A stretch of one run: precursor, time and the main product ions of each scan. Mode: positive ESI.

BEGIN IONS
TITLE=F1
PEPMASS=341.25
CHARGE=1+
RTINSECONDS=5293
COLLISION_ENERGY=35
135.05 6
187.05 3
247.24 8
299.12 5
323.23 100
END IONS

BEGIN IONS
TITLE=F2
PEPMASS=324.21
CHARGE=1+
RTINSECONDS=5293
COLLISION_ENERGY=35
212.00 3
268.10 100
END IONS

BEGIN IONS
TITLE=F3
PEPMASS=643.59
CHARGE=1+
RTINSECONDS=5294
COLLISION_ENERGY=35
311.21 21
335.35 100
380.95 20
389.43 19
390.22 26
438.32 19
451.24 18
473.49 34
485.14 24
544.05 19
593.35 21
597.18 22
604.60 22
625.47 71
END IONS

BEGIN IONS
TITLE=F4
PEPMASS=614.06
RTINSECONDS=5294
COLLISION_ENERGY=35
307.19 29
322.81 66
451.30 27
455.20 48
504.69 30
517.47 53
532.30 28
536.86 47
567.51 40
568.20 34
572.55 53
582.00 29
595.37 83
596.15 100
END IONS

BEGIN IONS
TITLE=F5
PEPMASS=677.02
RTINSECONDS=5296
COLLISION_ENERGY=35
417.39 26
420.44 26
489.17 36
503.42 27
526.78 34
554.38 37
613.22 33
622.61 29
639.37 39
645.05 27
649.21 23
658.34 48
659.36 100
660.14 28
END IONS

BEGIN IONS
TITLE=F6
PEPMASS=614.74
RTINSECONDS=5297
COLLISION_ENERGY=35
307.45 52
308.47 28
371.32 35
393.25 14
397.46 16
403.15 17
434.38 16
534.38 25
543.02 23
565.17 52
568.73 25
578.44 63
596.32 100
597.25 26
END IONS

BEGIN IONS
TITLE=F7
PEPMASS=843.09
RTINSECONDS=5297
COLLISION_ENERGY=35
471.53 77
495.25 49
513.42 42
532.24 51
649.09 67
657.05 44
669.30 58
679.97 48
797.47 82
806.40 46
810.36 48
811.28 100
824.21 57
827.29 56
END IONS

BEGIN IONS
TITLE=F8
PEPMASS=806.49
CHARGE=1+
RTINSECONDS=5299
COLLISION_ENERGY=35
354.38 3
372.29 12
467.45 5
485.47 6
503.26 6
536.16 5
538.75 3
601.97 5
624.51 54
642.40 100
660.44 14
788.36 59
END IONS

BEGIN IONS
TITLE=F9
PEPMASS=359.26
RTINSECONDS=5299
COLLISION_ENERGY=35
132.78 5
149.06 3
211.30 4
247.13 4
251.28 26
265.20 9
315.22 4
323.27 3
341.17 100
END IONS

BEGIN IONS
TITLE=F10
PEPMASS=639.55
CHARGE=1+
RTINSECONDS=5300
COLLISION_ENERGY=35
287.16 17
369.29 17
371.19 53
387.16 44
389.31 52
406.91 20
453.46 15
459.11 30
491.31 19
565.34 20
605.40 15
616.11 17
621.28 100
621.94 67
END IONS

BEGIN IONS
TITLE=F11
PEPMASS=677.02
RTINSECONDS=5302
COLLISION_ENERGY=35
239.31 27
326.38 38
357.24 30
529.73 31
542.56 24
598.88 24
609.17 29
618.66 27
627.02 56
630.53 42
640.53 31
641.37 23
658.63 48
659.35 100
END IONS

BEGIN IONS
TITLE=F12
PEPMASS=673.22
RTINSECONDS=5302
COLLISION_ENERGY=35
291.28 11
408.19 31
411.78 14
507.30 14
542.25 11
543.46 20
567.71 44
568.44 25
619.95 17
623.74 18
626.23 15
641.07 15
654.31 33
655.34 100
END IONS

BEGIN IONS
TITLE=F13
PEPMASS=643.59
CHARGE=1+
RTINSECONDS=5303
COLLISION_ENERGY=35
181.13 10
267.30 11
333.47 13
335.30 100
336.30 28
469.65 11
542.96 15
558.82 11
569.43 10
584.14 17
597.29 27
611.33 10
625.86 29
626.75 13
END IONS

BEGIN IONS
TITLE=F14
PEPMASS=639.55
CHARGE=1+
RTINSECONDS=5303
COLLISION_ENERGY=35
188.94 13
312.34 14
325.31 13
371.18 22
387.31 14
388.37 15
389.29 51
406.84 41
459.11 13
551.35 30
575.14 19
611.82 41
621.53 100
622.42 15
END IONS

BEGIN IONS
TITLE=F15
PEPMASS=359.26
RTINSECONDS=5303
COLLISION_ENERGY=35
242.47 4
251.24 25
265.27 11
295.29 5
323.29 6
341.16 100
END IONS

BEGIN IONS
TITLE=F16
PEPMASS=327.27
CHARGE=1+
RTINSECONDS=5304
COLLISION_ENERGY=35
214.00 6
228.13 4
249.21 3
250.21 6
282.28 8
292.15 6
300.36 4
310.16 100
END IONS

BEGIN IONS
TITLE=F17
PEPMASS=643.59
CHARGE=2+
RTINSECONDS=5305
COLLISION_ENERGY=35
238.90 9
275.29 9
308.49 32
314.87 11
329.89 9
335.35 100
336.47 36
557.35 16
567.43 11
569.41 8
597.08 8
625.35 26
626.33 39
1247.76 18
END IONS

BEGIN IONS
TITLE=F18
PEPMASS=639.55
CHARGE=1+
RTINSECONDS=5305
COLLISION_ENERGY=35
204.92 16
309.29 22
312.44 12
369.41 20
371.20 33
387.21 18
389.21 56
405.89 12
406.84 52
417.41 14
602.97 39
605.57 19
611.45 56
621.52 100
END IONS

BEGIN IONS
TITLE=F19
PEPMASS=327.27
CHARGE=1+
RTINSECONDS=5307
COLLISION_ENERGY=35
214.09 7
250.19 4
282.20 8
297.15 3
310.19 100
END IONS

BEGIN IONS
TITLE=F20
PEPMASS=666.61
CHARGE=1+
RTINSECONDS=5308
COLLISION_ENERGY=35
253.10 32
287.11 20
311.64 21
377.31 17
385.19 100
459.79 24
482.91 28
503.34 18
514.50 19
535.30 18
593.12 21
610.49 57
625.25 34
648.40 69
END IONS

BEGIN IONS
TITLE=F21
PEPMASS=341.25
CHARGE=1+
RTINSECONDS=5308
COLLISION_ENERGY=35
122.88 3
247.21 4
307.33 5
325.16 100
END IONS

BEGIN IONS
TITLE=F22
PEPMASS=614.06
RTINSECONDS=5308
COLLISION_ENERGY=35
271.76 24
306.60 42
307.45 82
333.39 32
349.26 27
371.40 36
425.34 33
455.15 38
541.31 27
572.22 38
577.10 82
579.38 27
595.35 100
596.26 42
END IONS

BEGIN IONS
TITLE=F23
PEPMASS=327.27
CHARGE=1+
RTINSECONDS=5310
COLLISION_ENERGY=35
212.99 4
214.18 5
228.11 4
250.19 6
282.26 10
292.17 5
310.16 100
END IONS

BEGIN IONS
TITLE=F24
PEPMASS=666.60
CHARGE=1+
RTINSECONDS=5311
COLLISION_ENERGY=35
287.01 63
365.23 13
385.15 33
494.23 16
498.45 12
534.84 30
540.84 19
565.17 12
610.28 31
620.12 30
630.92 24
638.37 25
648.17 100
648.85 25
END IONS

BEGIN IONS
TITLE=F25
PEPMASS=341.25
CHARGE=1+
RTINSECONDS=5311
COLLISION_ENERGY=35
122.95 4
307.28 5
325.19 100
END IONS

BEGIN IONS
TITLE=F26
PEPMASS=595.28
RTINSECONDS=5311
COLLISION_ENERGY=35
269.17 25
299.07 38
299.69 36
317.22 47
323.24 38
406.30 39
482.48 24
507.42 38
557.29 37
559.10 24
562.36 45
563.53 45
576.78 100
577.44 84
END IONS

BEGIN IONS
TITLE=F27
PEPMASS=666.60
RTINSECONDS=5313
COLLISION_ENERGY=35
287.12 96
308.14 33
385.02 26
389.42 34
501.23 45
506.35 64
532.68 32
535.26 98
546.00 29
600.52 31
607.38 23
628.41 22
642.94 37
648.27 100
END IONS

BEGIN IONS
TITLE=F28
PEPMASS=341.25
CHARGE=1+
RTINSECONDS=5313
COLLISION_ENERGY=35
247.21 4
307.28 7
325.29 100
END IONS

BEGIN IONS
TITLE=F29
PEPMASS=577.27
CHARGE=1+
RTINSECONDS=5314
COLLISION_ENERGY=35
261.26 8
317.18 24
335.24 100
337.37 12
363.39 5
387.37 5
415.27 18
423.32 12
530.97 8
539.11 6
543.50 6
558.49 14
559.25 46
568.21 16
END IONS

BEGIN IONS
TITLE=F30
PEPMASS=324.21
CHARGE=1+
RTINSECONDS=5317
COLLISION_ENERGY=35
268.13 100
END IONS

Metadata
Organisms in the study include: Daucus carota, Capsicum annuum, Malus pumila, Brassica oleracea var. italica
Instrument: LTQ-FT (Thermo Fisher Scientific)
This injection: organism: Capsicum annuum; tissue: fruit; isolate: KDRI2022_SE62_KP009
Title: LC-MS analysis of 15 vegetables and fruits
